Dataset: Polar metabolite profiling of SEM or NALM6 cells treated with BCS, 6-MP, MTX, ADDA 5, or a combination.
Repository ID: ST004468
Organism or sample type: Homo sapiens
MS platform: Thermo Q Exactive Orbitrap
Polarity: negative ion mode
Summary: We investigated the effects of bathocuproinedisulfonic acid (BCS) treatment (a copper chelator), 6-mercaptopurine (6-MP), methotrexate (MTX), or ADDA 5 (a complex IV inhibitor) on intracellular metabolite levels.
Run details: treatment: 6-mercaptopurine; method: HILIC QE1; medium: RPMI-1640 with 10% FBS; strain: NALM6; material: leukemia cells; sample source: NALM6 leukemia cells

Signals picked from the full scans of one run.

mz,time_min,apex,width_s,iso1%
381.982,9.73,1.6e6,4,12
83.014,9.73,1.5e6,5,-
335.017,9.73,1.5e6,4,11
103.004,9.73,1.4e6,5,-
88.988,9.73,1.4e6,7,-
89.025,9.73,1.3e6,7,-
126.020,9.73,1.3e6,7,-
148.033,9.73,1.2e6,5,-
117.019,9.73,1.2e6,7,-
382.966,9.73,1.1e6,4,19
161.009,9.73,1.1e6,5,-
122.025,9.73,1.1e6,7,-
379.966,9.73,1.1e6,4,-
333.060,9.73,1.0e6,5,-
255.233,9.73,1.0e6,5,15
335.976,9.73,9.9e5,4,17
228.997,9.73,9.9e5,4,-
166.015,9.73,9.2e5,5,-
348.026,9.73,9.0e5,9,-
88.004,9.73,8.8e5,7,-
394.032,9.73,8.6e5,4,-
137.036,9.73,8.0e5,7,-
366.971,9.73,7.8e5,4,-
379.033,9.73,7.8e5,4,-
361.023,9.73,7.6e5,4,-
109.041,9.73,7.4e5,7,-
172.025,9.73,7.3e5,7,-
362.085,9.73,7.1e5,4,-
71.014,9.73,7.1e5,7,-
86.025,9.73,6.8e5,5,-
169.014,9.73,6.6e5,5,-
305.052,9.73,6.3e5,4,-
112.988,9.73,6.1e5,5,-
321.028,9.73,5.9e5,4,-
293.176,9.73,5.8e5,4,19
129.031,9.73,5.8e5,7,-
321.047,9.73,5.6e5,4,-
335.074,9.73,5.6e5,7,-
323.062,9.73,5.6e5,4,-
118.999,9.73,5.6e5,5,-
365.036,9.73,5.5e5,4,-
259.023,9.73,5.4e5,4,-
153.031,9.73,5.3e5,5,-
180.028,9.76,5.8e5,7,-
319.012,9.81,3.6e6,5,8
362.006,9.81,1.7e6,9,-
333.028,9.81,1.1e6,9,-
345.058,9.81,1.1e6,5,13
275.022,9.81,1.1e6,5,7
318.016,9.81,7.9e5,5,-
243.063,9.81,7.2e5,5,7
364.005,9.81,7.2e5,8,22
364.992,9.89,3.6e6,3,15
350.976,9.89,1.7e6,7,15
275.980,9.89,9.0e5,7,-
303.975,9.89,8.7e5,7,-
276.988,9.89,8.4e5,7,-
274.001,9.89,8.2e5,7,-
273.977,9.89,7.5e5,7,-
570.999,9.89,7.2e5,5,-
275.014,9.89,6.1e5,7,-
602.988,9.89,6.0e5,7,24
394.993,9.92,5.6e5,7,-
273.073,9.95,1.8e6,4,12
229.987,9.95,1.6e6,7,-
335.976,9.95,6.1e5,7,-
227.961,9.95,5.8e5,5,-
255.233,10.00,7.8e5,4,-
409.044,10.00,5.4e5,5,-
425.039,10.03,5.9e6,3,11
407.028,10.03,5.3e6,3,11
393.013,10.03,4.5e6,11,-
410.961,10.03,3.5e6,4,10
456.994,10.03,3.4e6,3,20
229.977,10.03,2.9e6,3,-
229.987,10.03,2.0e6,4,-
349.022,10.03,2.0e6,8,-
364.991,10.03,1.9e6,3,16
379.033,10.03,1.7e6,3,20
406.032,10.03,1.4e6,4,-
392.017,10.03,1.3e6,11,-
581.094,10.03,1.3e6,5,-
437.999,10.03,1.3e6,4,-
453.994,10.03,1.1e6,6,-
266.089,10.03,1.1e6,3,-
426.983,10.03,1.0e6,4,-
338.074,10.03,9.7e5,4,-
602.988,10.03,9.3e5,5,-
335.976,10.03,9.3e5,4,-
275.980,10.03,9.2e5,3,-
465.089,10.03,8.1e5,18,26
275.014,10.03,7.9e5,3,-
276.988,10.03,7.5e5,4,-
582.076,10.03,7.5e5,5,-
335.074,10.03,7.4e5,6,5
381.049,10.03,7.3e5,5,-
350.976,10.03,7.0e5,3,-
366.970,10.03,7.0e5,3,-
261.967,10.03,6.9e5,5,-
273.977,10.03,6.8e5,4,-
